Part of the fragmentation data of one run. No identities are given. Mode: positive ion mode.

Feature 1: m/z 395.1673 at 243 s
- LOW, below 10%: 103.0314	123.1141	153.0969	155.0688	187.1135	189.1238	197.1587	221.1365	224.1432	227.0454	277.1395	278.0732	281.1612	285.0338	300.2998	303.1161	313.1701	323.1526	338.7009	339.1108	350.3487	370.2107	371.2077	379.1160
- MID, 10-30%: 111.0783	137.0570	185.0072	213.0908	215.0870	225.0968	298.2683	375.2148	379.3151	393.2600
- HIGH, 30-70%: 393.2250
- TOP, above 70% of base peak: 395.1671

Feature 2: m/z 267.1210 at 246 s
- LOW, below 10%: 86.0612	155.1435	163.0753	165.1377	170.9939	172.0760	182.0868	198.0923	211.0617	219.0847	226.1128	245.0998	249.0598	249.1454	249.1850	251.1968	259.1529
- MID, 10-30%: 245.0544
- TOP, above 70% of base peak: 267.1196

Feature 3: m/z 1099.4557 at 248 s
- LOW, below 10%: 113.0598	181.1039	191.0821	199.1392	277.1469	301.2449	357.2241	417.2368	428.7260	471.1650	477.2553	519.3251	537.2833	539.2992	622.0388	679.3162	740.3284	783.4125	799.3505	834.3989	859.3745	860.3575	889.2205	919.3940	920.3925	932.6337	936.6378	979.4143	997.4008	1039.4430	1040.4421	1041.4385	1095.5172	1097.4548	1097.5876
- TOP, above 70% of base peak: 1099.4547

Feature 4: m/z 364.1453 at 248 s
- HIGH, 30-70%: 83.0800	133.0937	143.0318	145.0958	159.0270	163.0665	167.1046	173.9285	185.1313	191.1049	192.0889	207.0663	207.1239	210.1343	223.1320	232.0697	233.9815	261.1901	264.2411	271.2034	283.1967	305.2063	307.2323	313.2458	322.2348	334.6817	341.1089	342.1145	346.2491	349.1784	355.1538	359.1178
- TOP, above 70% of base peak: 161.0913	218.1521	305.1077	341.1334

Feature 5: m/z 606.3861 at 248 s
- LOW, below 10%: 94.0628
- MID, 10-30%: 133.0760	142.0847	142.1222	154.0823	172.0862	191.1066	209.1154	227.1580	247.1212	291.1514	311.1418	319.1861	343.1182	364.1309	366.1494	399.2277	421.2258	423.3215	427.3313	427.3679	444.3181	445.3387	487.2638	569.3474	588.3675	589.3749	590.3155	603.3851	603.6063	604.3472	604.4061	606.3821
- HIGH, 30-70%: 425.3386
- TOP, above 70% of base peak: 365.1342	426.3201

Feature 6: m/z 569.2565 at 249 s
- LOW, below 10%: 106.0345	110.1003	137.1263	225.1463	252.0866	266.1726	273.0760	291.1956	295.1952	337.6729	404.3008	412.1858	414.1393	449.2152	531.2311	553.2898	555.3703
- MID, 10-30%: 143.1004	163.0734	191.1060	193.1226	207.1429	251.1232	311.1528	334.0890	337.1017	381.2185	399.2317	535.3350	549.3174	551.3281	566.3801	567.3154	567.3538
- HIGH, 30-70%: 149.0565
- TOP, above 70% of base peak: 569.2523

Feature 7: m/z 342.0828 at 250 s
- LOW, below 10%: 106.0334	150.0602	182.9717	212.9839	267.0154	281.0310	282.0346	285.0255	286.0286	340.1139
- MID, 10-30%: 163.0728	239.0005	265.0160	284.0320	342.0856
- TOP, above 70% of base peak: 105.0300	149.0572	283.0261

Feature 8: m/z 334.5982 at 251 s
- LOW, below 10%: 106.0335	160.9890	178.9986	197.0118	215.0206	267.0516	285.0637
- MID, 10-30%: 105.0297	150.0607
- TOP, above 70% of base peak: 149.0574

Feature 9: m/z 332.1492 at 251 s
- LOW, below 10%: 105.0291
- MID, 10-30%: 150.0609
- TOP, above 70% of base peak: 149.0572

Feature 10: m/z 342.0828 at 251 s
- LOW, below 10%: 106.0323	150.0614	164.0745	182.9749	196.9518	212.9817	237.0082	267.0161	281.0347
- MID, 10-30%: 163.0733	239.0013	265.0131	284.0308	285.0282	340.1144	342.0801
- TOP, above 70% of base peak: 105.0288	149.0570	283.0262

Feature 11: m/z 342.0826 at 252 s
- LOW, below 10%: 106.0329	150.0598	182.9726	194.9771	212.9873	220.9934	240.0020	267.0161	281.0281	282.0314	284.0249	340.1139
- MID, 10-30%: 163.0737	238.9983	265.0160	285.0266	342.0816
- TOP, above 70% of base peak: 105.0297	149.0569	283.0263

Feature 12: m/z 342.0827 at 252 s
- LOW, below 10%: 86.1011	121.0981	135.0468	180.0850	193.1194	195.1041	200.9820	238.9958	240.0042	249.2064	261.0783	266.0197	277.2180	286.0289	291.2412	296.2795	322.6797	324.2855	337.1200	340.0818	340.1478	340.2681	340.3647
- MID, 10-30%: 150.0623	212.9826	265.0152	281.0320	284.0256	285.0216	340.1173	342.0869
- HIGH, 30-70%: 163.0742
- TOP, above 70% of base peak: 105.0293	149.0576	283.0261

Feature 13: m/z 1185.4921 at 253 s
- LOW, below 10%: 233.1299	503.2843	564.3123	765.3419	825.3641	885.3925	945.4133	946.4005	1005.4347	1006.4320	1065.4489	1066.4523	1067.4344	1121.7979	1125.4777	1126.4758	1127.4866
- TOP, above 70% of base peak: 1185.4926

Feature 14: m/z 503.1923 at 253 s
- LOW, below 10%: 105.0298	293.0999	337.1284
- MID, 10-30%: 150.0614	193.0847
- TOP, above 70% of base peak: 149.0573

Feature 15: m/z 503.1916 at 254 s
- LOW, below 10%: 105.0303	501.2823	501.3155
- MID, 10-30%: 150.0610	193.0849	293.1004	337.1269
- TOP, above 70% of base peak: 149.0572

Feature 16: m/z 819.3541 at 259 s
- LOW, below 10%: 183.1196	201.1575	224.0565	228.1278	233.1143	248.1178	265.1066	270.0627	337.1028	347.7083	355.1713	391.2460	395.3606	401.2035	424.2867	437.2211	461.2493	464.1857	494.2004	507.3252	526.2540	579.2829	580.0063	639.2969	699.3109	700.3159	701.1827	759.2865	759.3336	760.3315	815.4532	815.5473	816.1302	816.3440	817.4352
- TOP, above 70% of base peak: 819.3522

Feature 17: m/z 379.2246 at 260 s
- LOW, below 10%: 99.0268	99.0797	111.1168	123.0368	133.0828	139.1055	141.0896	153.0886	176.0113	194.0169	195.1001	209.1204	235.1252	237.1519	263.1427	268.1446	291.2062	306.1605	313.1695	334.2493	335.1136	359.3140	362.2717	363.2603	376.0977	377.1931	377.2766
- MID, 10-30%: 250.0911	267.0995	377.2268
- HIGH, 30-70%: 193.0255	305.1536	323.1615	379.2275
- TOP, above 70% of base peak: 175.0142	249.0892

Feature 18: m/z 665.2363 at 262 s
- LOW, below 10%: 335.1229
- MID, 10-30%: 338.1090	352.1256	663.4273
- HIGH, 30-70%: 337.1040
- TOP, above 70% of base peak: 351.1204

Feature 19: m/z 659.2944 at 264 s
- MID, 10-30%: 337.1035	346.1833
- TOP, above 70% of base peak: 345.1797

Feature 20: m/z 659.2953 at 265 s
- LOW, below 10%: 107.0782	146.0889	203.1206	233.1557	254.1521	261.1069	282.1056	291.0956	305.1675	311.2075	315.1445	321.1542	334.1796	337.2303	338.1096	341.2078	343.1826	347.0938	365.0219	372.1696	439.2705	465.3173	495.2677	502.3142	509.3713	611.7981	656.3581	657.3785	657.7828
- MID, 10-30%: 177.1138	337.1050	346.1879	348.1649	657.4174
- HIGH, 30-70%: 347.1617
- TOP, above 70% of base peak: 345.1819

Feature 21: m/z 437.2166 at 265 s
- LOW, below 10%: 122.0995	149.0602	177.0868	180.9787	183.0237	191.0397	237.1075	240.1215	242.1278	243.1606	251.1939	263.0643	263.1230	269.0711	291.1608	293.0992	293.1740	306.0848	313.0923	318.1790	331.1837	335.2138	342.2564	357.1832	361.2035	395.1169	401.2716	403.2793	404.3344	405.1241	421.3269	422.2856	425.1706
- MID, 10-30%: 379.1765	435.2717
- TOP, above 70% of base peak: 437.2136

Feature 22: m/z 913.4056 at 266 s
- LOW, below 10%: 133.0830	177.0912	181.0952	277.2188	286.1758	287.1685	314.2571	338.1086	355.1876	373.2047	411.2472	415.2123	453.2434	469.2648	475.2328	524.2990	565.3339	569.4031	585.3254	613.2881	670.2679	715.2974	716.3298	723.4126	733.3505	758.8361	767.3311	854.4004	909.4819	909.5227	910.5218	911.3617	911.5555
- MID, 10-30%: 295.1723	853.3875
- TOP, above 70% of base peak: 913.4013

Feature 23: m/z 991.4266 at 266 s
- LOW, below 10%: 163.0540	235.1590	245.1372	313.2779	329.2269	349.2388	364.1932	387.1812	429.2569	463.2549	467.2653	489.2762	513.2841	529.7092	571.2656	607.2877	609.7808	631.2988	672.0525	677.3226	677.3683	681.2377	692.3238	751.3469	799.8475	812.3732	849.5250	872.3954	927.3874	932.4164	933.3989	971.6631	987.6135	988.5626
- MID, 10-30%: 931.4061
- TOP, above 70% of base peak: 991.4249

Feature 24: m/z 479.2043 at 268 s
- LOW, below 10%: 95.0828	97.0590	121.0973	125.0890	147.1152	149.1218	150.0833	178.1129	185.1318	190.9643	197.1168	199.1267	215.0318	231.2328	233.2119	237.1475	249.1162	271.2389	279.1117	294.1837	329.3192	341.1735	369.1381	387.8958	425.3141	445.3037	458.3781	459.3738	460.3489	462.3106	463.3046	476.2477	477.2516	477.2811
- MID, 10-30%: 477.3205
- TOP, above 70% of base peak: 479.2032

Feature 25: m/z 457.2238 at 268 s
- LOW, below 10%: 113.0887	149.0170	171.0880	189.1277	217.1814	229.1160	245.1530	248.1319	249.1914	261.1029	293.2460	337.2414	352.2340	379.7357	398.2416	418.7489	438.3620	454.4828
- MID, 10-30%: 159.1136	163.0739	169.0989	221.1159	227.1314	266.1382	292.1573	397.2894	423.3335	439.2270	439.2812	441.3405	454.3519	455.2337
- HIGH, 30-70%: 149.0586	265.1455	291.1589
- TOP, above 70% of base peak: 247.1344

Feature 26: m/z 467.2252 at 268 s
- LOW, below 10%: 121.0624	125.0590	138.0975	139.0696	147.0782	168.0670	181.1242	189.1116	191.1081	209.0774	217.1393	254.0188	259.2177	261.1543	283.1780	293.2094	295.1848	297.0990	300.1234	336.6784	344.8865	345.2112	349.1978	360.2249	370.1124	395.2470	405.2361	431.2825	447.3073	447.7549	449.3024	465.3231
- MID, 10-30%: 125.0937	407.2087	465.2816
- TOP, above 70% of base peak: 467.2259

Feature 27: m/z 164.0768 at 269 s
- MID, 10-30%: 106.0321
- HIGH, 30-70%: 164.0766
- TOP, above 70% of base peak: 105.0295

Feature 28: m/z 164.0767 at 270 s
- LOW, below 10%: 106.0333
- HIGH, 30-70%: 164.0763
- TOP, above 70% of base peak: 105.0295

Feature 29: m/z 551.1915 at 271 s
- LOW, below 10%: 85.0963	89.0564	105.0303	150.0577	163.0754	166.0865	177.1085	341.1013	342.1095	385.1167	549.3038	549.3389	549.3896
- MID, 10-30%: 133.0816	548.3794
- HIGH, 30-70%: 193.0849
- TOP, above 70% of base peak: 149.0582

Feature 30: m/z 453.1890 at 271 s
- LOW, below 10%: 80.0481	100.0832	101.0941	102.0616	107.0825	109.0948	133.0791	145.1207	151.1185	163.1301	173.1156	197.0465	217.1017	231.1605	232.1698	242.1194	255.1582	261.1357	262.2141	273.1639	275.2010	283.2866	291.2106	301.2166	310.3009	312.1594	317.1938	317.2291	328.1537	338.2025	409.3231	435.3036	437.3379	450.7550	451.2894
- TOP, above 70% of base peak: 453.1890

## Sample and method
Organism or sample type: Homo sapiens
Acquired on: maXis
Material: skin
Clinical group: healthy
Study: DrugMetabolism
